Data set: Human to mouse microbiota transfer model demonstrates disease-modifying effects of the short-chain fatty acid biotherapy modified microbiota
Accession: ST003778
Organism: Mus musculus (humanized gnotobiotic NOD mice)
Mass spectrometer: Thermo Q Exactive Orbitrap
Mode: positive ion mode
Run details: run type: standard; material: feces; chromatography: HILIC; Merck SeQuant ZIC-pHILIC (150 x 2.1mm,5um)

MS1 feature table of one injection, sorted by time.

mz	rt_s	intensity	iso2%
249.0972	697	1.5e5	-
98.0601	697	1.4e5	-
466.1732	697	1.4e5	-
204.0112	697	1.2e5	-
360.1815	697	1.2e5	-
158.0968	697	1.2e5	-
445.1648	697	1.0e5	-
133.0723	698	4.7e5	-
325.1608	698	3.1e5	-
456.1708	698	2.1e5	-
679.4524	698	1.2e5	-
262.1441	698	1.1e5	-
92.0426	698	9.8e4	-
326.0714	699	5.8e5	-
170.9701	699	4.1e5	-
321.2023	699	4.1e5	-
247.0976	699	4.0e5	-
340.1923	699	2.6e5	-
136.0218	699	1.8e5	-
325.0746	699	1.8e5	-
246.1338	699	1.5e5	-
340.3150	699	1.5e5	-
174.1128	699	1.4e5	-
382.8996	699	1.3e5	-
342.1015	699	1.3e5	-
360.9163	699	1.0e5	-
180.0790	700	2.7e5	-
100.0394	700	2.2e5	-
265.1203	700	2.1e5	-
266.0617	700	2.1e5	-
96.0445	700	1.8e5	-
373.2587	700	1.1e5	-
108.0445	700	9.3e4	-
455.1673	701	9.4e5	-
465.1694	701	4.1e5	-
204.0712	701	2.6e5	-
88.0755	701	2.6e5	-
229.0869	701	2.3e5	-
276.9343	701	1.9e5	-
212.0168	701	1.6e5	-
224.1860	701	1.2e5	-
702.4967	701	1.1e5	-
144.0718	701	1.1e5	-
187.0724	701	1.0e5	-
140.0709	701	1.0e5	-
211.0770	701	1.0e5	-
206.0917	702	5.8e5	-
239.1278	702	5.5e5	-
343.0979	702	5.1e5	-
177.1026	702	1.9e5	-
145.0692	702	1.9e5	-
192.9522	702	1.6e5	-
413.7909	702	1.6e5	-
308.0608	702	1.5e5	-
252.0486	702	1.3e5	-
127.0585	702	1.3e5	-
212.1345	703	3.7e5	-
340.3381	703	1.7e5	-
240.1069	703	1.5e5	-
132.1022	703	1.3e5	-
228.1231	703	1.3e5	-
132.0656	703	1.1e5	-
143.0818	703	9.6e4	-
204.0610	704	1.9e5	-
238.1441	704	1.5e5	-
221.0923	704	1.2e5	-
357.2832	704	1.0e5	-
118.0500	705	1.8e5	-
172.1700	705	1.3e5	-
234.1856	705	1.2e5	-
141.0660	705	1.2e5	-
120.0657	705	1.1e5	-
185.0648	705	1.0e5	-
188.1287	706	2.2e5	-
212.1775	706	1.8e5	-
663.8478	706	1.3e5	-
166.1156	706	9.6e4	-
203.0466	707	1.1e5	-
212.1168	708	5.9e5	-
127.0867	708	1.3e5	-
148.0395	708	1.2e5	-
510.1827	708	1.2e5	-
480.8536	708	1.0e5	-
132.9649	708	9.8e4	-
424.0247	708	9.3e4	-
212.1296	709	2.5e5	-
462.3502	709	1.7e5	-
268.1912	709	1.0e5	-
735.8073	709	1.3e5	-
106.0864	709	9.9e4	-
235.1180	710	1.5e5	-
158.1653	710	1.4e5	-
350.2674	710	9.5e4	-
164.0922	711	6.3e5	-
212.1827	711	1.2e5	-
199.1057	711	9.4e4	-
244.0913	712	1.1e5	-
132.0657	712	1.0e5	-
212.1122	713	4.1e5	-
332.8692	713	1.3e5	-
